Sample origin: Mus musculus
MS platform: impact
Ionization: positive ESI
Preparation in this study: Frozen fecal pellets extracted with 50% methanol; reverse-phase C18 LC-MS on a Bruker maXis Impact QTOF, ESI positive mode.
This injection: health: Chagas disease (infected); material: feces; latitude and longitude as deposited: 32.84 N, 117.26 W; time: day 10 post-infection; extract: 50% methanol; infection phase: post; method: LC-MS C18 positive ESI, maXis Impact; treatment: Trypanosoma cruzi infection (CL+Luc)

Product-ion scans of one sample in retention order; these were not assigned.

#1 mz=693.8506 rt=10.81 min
# MAJOR (over 20%)
447.293	117.094	679.460	505.334	621.418	389.251	563.375	482.314	424.271	419.261	453.293	651.427	175.136	477.302	409.268	511.335	593.386	395.253

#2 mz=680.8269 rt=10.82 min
# MAJOR (over 20%)
677.706	117.094	677.456	677.959	677.790	678.700	505.334	389.250	175.136	447.291	563.377	678.450	433.277	431.284	621.416	491.317	665.442	607.400

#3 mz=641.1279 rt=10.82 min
# MAJOR (over 20%)
447.292	505.334	621.418	117.094	563.377	389.251	175.136	409.269	438.289	467.309	496.331	233.177	380.248	313.201	157.125	99.084	87.049	115.078

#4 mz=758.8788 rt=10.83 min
# MAJOR (over 20%)
117.094	175.136	755.505	755.167	157.125	755.840	233.177	737.500	99.085	447.291	519.331	505.334	756.178	133.090	563.373	115.079	409.264	679.457

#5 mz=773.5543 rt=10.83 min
# MAJOR (over 20%)
117.095	175.136	737.503	157.125	505.333	769.849	233.177	770.183	447.291	409.267	454.286	770.513	563.376	438.290	389.251	769.493	115.079	679.461

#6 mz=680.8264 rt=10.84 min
# MAJOR (over 20%)
117.094	447.292	389.252	491.319	433.278	505.336	677.707	621.417	677.458	563.376	431.281	665.443	489.321	175.136	438.289	467.308	607.403	409.268

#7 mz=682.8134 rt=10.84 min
# MAJOR (over 20%)
679.458	447.293	431.281	460.303	117.094	438.288	621.417	433.277	409.267	665.444	489.322	402.261	375.236	389.252	491.318	505.332	563.377	380.247

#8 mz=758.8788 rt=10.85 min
# MAJOR (over 20%)
117.095	175.135	755.504	157.124	755.170	99.084	679.460	548.357	755.838	447.292	389.252	233.176	621.416	563.376	737.501	115.079	490.313	725.464

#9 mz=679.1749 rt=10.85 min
# MAJOR (over 20%)
447.293	621.417	431.281	117.095	505.334	433.278	677.458	409.266	460.301	665.446	563.377	491.318	175.135	402.261	607.401	389.251	438.288	467.309

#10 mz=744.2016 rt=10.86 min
# MAJOR (over 20%)
117.095	740.833	741.165	175.136	741.500	505.335	157.126	447.295	115.079	233.177	497.320	737.500	740.494	563.373	186.127	99.085	410.256	679.460

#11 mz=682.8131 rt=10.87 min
# MAJOR (over 20%)
447.294	431.281	679.460	438.289	621.419	433.278	117.095	389.253	505.335	489.322	402.261	409.270	460.303	563.377	665.445	491.319	467.310	607.404

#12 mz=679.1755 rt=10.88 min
# MAJOR (over 20%)
447.294	621.420	117.095	433.279	389.253	505.335	491.320	460.304	665.446	563.377	438.290	431.281	489.323	409.268	549.362	607.403	467.311	402.260

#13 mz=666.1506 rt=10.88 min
# MAJOR (over 20%)
447.293	505.335	663.120	621.419	563.377	389.253	662.785	117.095	438.289	409.269	663.454	467.311	175.136	380.250	496.332	438.791	186.127	663.788

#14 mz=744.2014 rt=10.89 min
# MAJOR (over 20%)
117.095	175.136	740.837	741.168	447.294	621.419	679.460	739.487	157.125	439.280	563.376	505.334	497.321	737.503	389.254	468.300	99.085	740.495

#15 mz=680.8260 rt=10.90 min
# MAJOR (over 20%)
117.095	447.295	505.337	621.420	563.379	433.280	665.447	389.253	438.292	175.137	431.283	607.405	460.304	491.320	549.363	489.323	409.270	467.312

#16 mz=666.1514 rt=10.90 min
# MAJOR (over 20%)
447.295	621.421	505.336	389.255	563.379	438.290	117.095	409.271	467.311	175.136	663.120	496.333	525.355	380.249	186.128	467.814	438.793	313.201

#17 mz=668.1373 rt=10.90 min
# MAJOR (over 20%)
668.129
# MINOR (up to 20%)
447.296	438.291	621.421	409.270	505.336	467.312	389.254	563.378	380.249	496.333	117.095	525.356	438.793	175.137	467.814	313.202	409.771

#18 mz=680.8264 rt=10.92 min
# MAJOR (over 20%)
447.296	117.095	433.281	621.421	505.337	665.447	563.381	389.254	438.293	460.305	607.406	431.284	549.364	409.270	491.321	175.137	375.238	402.263

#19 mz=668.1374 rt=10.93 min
# MAJOR (over 20%)
668.128
# MINOR (up to 20%)
447.296	438.290	621.421	389.254	467.312	409.269	563.379	505.337	380.249	496.333	117.095	525.354	438.793	175.136	467.813	313.202	496.834

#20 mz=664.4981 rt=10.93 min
# MAJOR (over 20%)
447.295	505.338	621.421	438.291	563.379	409.270	389.253	467.313	496.333	117.095	380.250	175.137	525.355	438.793	467.815	313.201	371.243	351.230

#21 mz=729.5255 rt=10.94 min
# MAJOR (over 20%)
117.095	175.136	447.295	621.422	505.338	563.378	438.288	679.462	157.126	417.268	233.179	695.458	475.308	389.254	446.289	504.330	99.085	388.247

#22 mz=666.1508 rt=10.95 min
# MAJOR (over 20%)
447.296	505.338	621.421	563.379	389.255	438.292	117.095	467.311	409.271	496.333	175.136	380.249	525.354	622.424	467.814	313.202	186.128	409.772

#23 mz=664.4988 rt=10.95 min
# MAJOR (over 20%)
447.296	621.422	505.338	438.292	563.380	389.254	409.271	467.312	380.250	496.334	117.095	175.137	525.354	467.814	438.794	496.834	233.179	351.228

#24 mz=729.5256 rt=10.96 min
# MAJOR (over 20%)
117.095	175.137	621.421	447.295	563.380	446.288	475.309	679.463	504.329	505.339	417.267	157.126	695.458	405.249	389.254	233.179	463.292	533.350

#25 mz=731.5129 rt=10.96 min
# MAJOR (over 20%)
731.504
# MINOR (up to 20%)
117.095	446.289	447.296	505.336	409.271	679.464	504.332	475.309	621.420	175.137	563.379	417.267	533.351	695.460	438.293	389.254	467.311

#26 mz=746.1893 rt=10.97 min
# MAJOR (over 20%)
746.179
# MINOR (up to 20%)
439.282	447.294	468.304	438.292	497.326	679.462	526.346	621.420	739.487	410.262	467.311	117.095	409.269	737.503	505.336	389.255	555.365

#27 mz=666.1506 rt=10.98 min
# MAJOR (over 20%)
447.296	505.338	621.421	563.379	389.254	467.313	438.291	409.270	117.095	496.334	380.250	175.137	525.353	622.426	438.793	467.816	409.772	233.178

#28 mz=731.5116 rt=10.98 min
# MAJOR (over 20%)
731.504
# MINOR (up to 20%)
447.295	475.309	446.289	409.272	117.095	438.292	505.338	563.379	467.314	679.463	621.423	417.267	388.247	175.137	504.331	389.254	533.352

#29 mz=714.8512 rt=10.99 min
# MAJOR (over 20%)
117.095	447.296	453.299	175.138	709.477	679.462	505.340	651.433	621.420	389.253	419.264	467.313	563.379	482.320	409.270	535.349	593.390	424.277

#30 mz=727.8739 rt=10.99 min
# MAJOR (over 20%)
117.095	447.296	175.137	505.338	389.255	475.310	504.330	446.288	417.268	438.291	679.463	621.420	695.458	409.272	725.822	380.251	563.379	725.491

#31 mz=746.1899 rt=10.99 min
# MAJOR (over 20%)
746.179
# MINOR (up to 20%)
117.095	447.297	468.305	505.338	679.464	438.293	439.283	410.264	497.324	563.377	737.508	175.137	467.311	389.254	526.346	381.239	621.420

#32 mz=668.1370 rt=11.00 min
# MAJOR (over 20%)
447.294	621.420	505.336	467.310	389.253	438.289	409.269	563.377	496.331	380.248	117.095	525.352	438.791	467.813	175.136	409.770	313.201	496.833

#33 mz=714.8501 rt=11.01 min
# MAJOR (over 20%)
117.095	447.294	505.336	679.461	175.136	482.316	419.263	709.469	563.376	453.293	621.419	438.289	389.253	157.126	409.268	651.430	511.337	424.273

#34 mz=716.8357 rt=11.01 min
# MAJOR (over 20%)
716.825
# MINOR (up to 20%)
453.296	447.293	438.289	482.316	424.274	467.311	409.269	679.461	117.095	709.471	621.420	395.254	389.252	505.336	419.264	511.337	651.428

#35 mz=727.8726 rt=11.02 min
# MAJOR (over 20%)
117.095	446.288	475.307	447.293	505.335	725.490	504.329	679.462	389.252	417.265	438.290	175.136	409.269	621.420	563.379	533.351	726.160	388.245

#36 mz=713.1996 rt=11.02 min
# MAJOR (over 20%)
117.095	453.295	482.317	175.136	505.336	679.463	511.337	709.473	447.294	563.379	424.273	395.253	621.418	380.249	409.269	438.289	419.262	389.251

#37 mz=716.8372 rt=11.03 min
# MAJOR (over 20%)
453.296	447.294	482.317	438.289	424.274	679.460	117.094	621.417	409.268	511.337	395.253	709.471	496.331	389.252	563.376	467.312	505.336	419.263

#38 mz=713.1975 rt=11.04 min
# MAJOR (over 20%)
117.095	679.460	447.293	482.314	453.293	621.418	563.375	424.274	709.470	175.136	395.254	511.334	419.262	438.290	505.335	477.303	389.251	651.430

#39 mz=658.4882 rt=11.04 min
# MAJOR (over 20%)
447.293	117.095	389.251	505.334	409.268	438.290	467.308	621.415	655.695	175.135	563.376	655.944	496.333	655.442	380.249	525.350	157.125	233.177

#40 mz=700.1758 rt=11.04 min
# MAJOR (over 20%)
697.142	447.292	697.477	505.335	117.094	679.461	696.805	621.420	433.279	175.136	389.251	563.372	491.321	682.128	460.301	402.262	496.330	438.291

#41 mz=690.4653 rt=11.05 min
# MAJOR (over 20%)
667.790	667.457	668.126	687.139	687.470	686.802	668.460
# MINOR (up to 20%)
687.805	668.794	688.469	688.141	688.720	175.135	447.290	671.445	688.219	670.934	671.190

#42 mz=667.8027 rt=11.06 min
# MAJOR (over 20%)
447.293	621.419	438.290	505.335	467.310	389.252	409.268	563.377	380.247	496.332	117.095	438.791	525.353	467.811	313.200	175.136	409.770	186.127

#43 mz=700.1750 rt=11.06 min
# MAJOR (over 20%)
117.095	175.136	447.294	433.277	679.460	505.335	460.301	697.141	621.419	438.287	665.445	491.320	489.323	467.309	389.254	697.478	431.280	518.346

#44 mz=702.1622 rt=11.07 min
# MAJOR (over 20%)
438.290	431.281	447.294	409.269	117.095	460.302	679.461	621.418	489.322	389.253	505.334	402.262	433.279	491.320	563.376	175.136	665.448	467.311

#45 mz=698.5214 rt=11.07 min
# MAJOR (over 20%)
117.094	447.295	438.289	431.281	402.260	467.310	409.269	505.336	460.304	563.377	433.278	665.446	175.136	621.420	679.462	389.253	489.326	380.248

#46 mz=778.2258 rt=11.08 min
# MAJOR (over 20%)
117.095	175.135	233.178	774.521	774.856	157.125	775.191	679.459	490.313	563.378	115.078	737.502	621.418	519.333	186.127	447.294	99.084	739.482

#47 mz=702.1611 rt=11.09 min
# MAJOR (over 20%)
460.301	431.280	117.094	447.293	679.459	433.277	489.324	563.375	438.288	409.268	467.309	621.417	402.259	665.447	505.334	518.344	389.250	491.318

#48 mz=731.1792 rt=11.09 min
# MAJOR (over 20%)
389.253	447.292	117.095	679.462	505.334	563.376	446.288	438.288	621.417	475.309	504.329	405.244	417.264	467.311	388.244	496.329	175.136	409.268

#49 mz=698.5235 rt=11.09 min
# MAJOR (over 20%)
117.094	447.293	505.334	431.281	679.460	409.267	460.302	665.444	438.289	489.322	433.276	467.311	563.375	389.252	621.419	402.258	491.320	518.342

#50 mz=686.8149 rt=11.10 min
# MAJOR (over 20%)
667.457	667.790	389.252	447.293	621.417	679.459	438.289	409.268	505.334	380.249	467.311	563.377	668.125	496.332	175.136	117.095	186.126	525.351

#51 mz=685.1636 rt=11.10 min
# MAJOR (over 20%)
682.462	682.130	682.799	447.294	505.334	563.375	679.459	683.133	621.416	667.455	682.201	438.289	117.095	389.251	467.313	409.269	175.135
# MINOR (up to 20%)
496.330

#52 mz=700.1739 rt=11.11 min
# MAJOR (over 20%)
447.294	117.095	433.278	679.460	621.419	175.136	505.335	489.322	431.282	563.378	460.302	402.260	665.444	607.403	438.289	491.320	389.252	409.268

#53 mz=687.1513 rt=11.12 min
# MAJOR (over 20%)
447.293	438.289	667.457	505.335	409.269	679.461	621.420	467.311	389.253	563.377	380.248	117.095	496.329	667.792	668.127	525.352	175.137	467.810

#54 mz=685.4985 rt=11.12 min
# MAJOR (over 20%)
682.464	679.460	447.291	621.418	505.336	682.801	389.252	563.376	682.133	438.290	409.269	467.311	117.095	175.136	380.248	496.332	667.456	525.355

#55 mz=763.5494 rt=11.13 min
# MAJOR (over 20%)
117.094	175.136	157.125	526.345	468.301	99.085	447.294	760.179	233.177	760.517	505.333	737.502	679.461	410.258	439.281	115.080	497.320	555.364

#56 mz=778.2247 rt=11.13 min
# MAJOR (over 20%)
175.137	117.095	157.126	447.296	490.315	737.502	621.418	461.294	409.268	548.354	679.465	233.176	563.379	505.336	667.427	725.469	432.271	577.375

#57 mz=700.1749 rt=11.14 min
# MAJOR (over 20%)
117.095	447.297	679.464	433.280	505.339	460.306	621.422	665.448	431.283	389.254	438.292	563.380	489.326	491.323	402.263	409.271	175.137	607.408

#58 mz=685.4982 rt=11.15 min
# MAJOR (over 20%)
621.422	447.297	679.464	505.338	467.312	563.380	438.291	389.254	117.095	409.271	682.468	496.334	175.137	380.251	525.355	438.793	496.838	233.179

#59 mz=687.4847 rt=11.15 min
# MAJOR (over 20%)
687.477
# MINOR (up to 20%)
447.296	438.291	679.464	409.270	505.337	621.422	467.312	389.255	380.251	496.334	563.379	525.356	117.095	467.814	175.136	438.793	186.129

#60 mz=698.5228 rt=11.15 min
# MAJOR (over 20%)
431.284	117.095	447.297	433.280	665.448	505.337	489.326	679.465	460.305	621.423	409.271	438.292	563.380	491.322	389.254	402.263	467.313	696.715
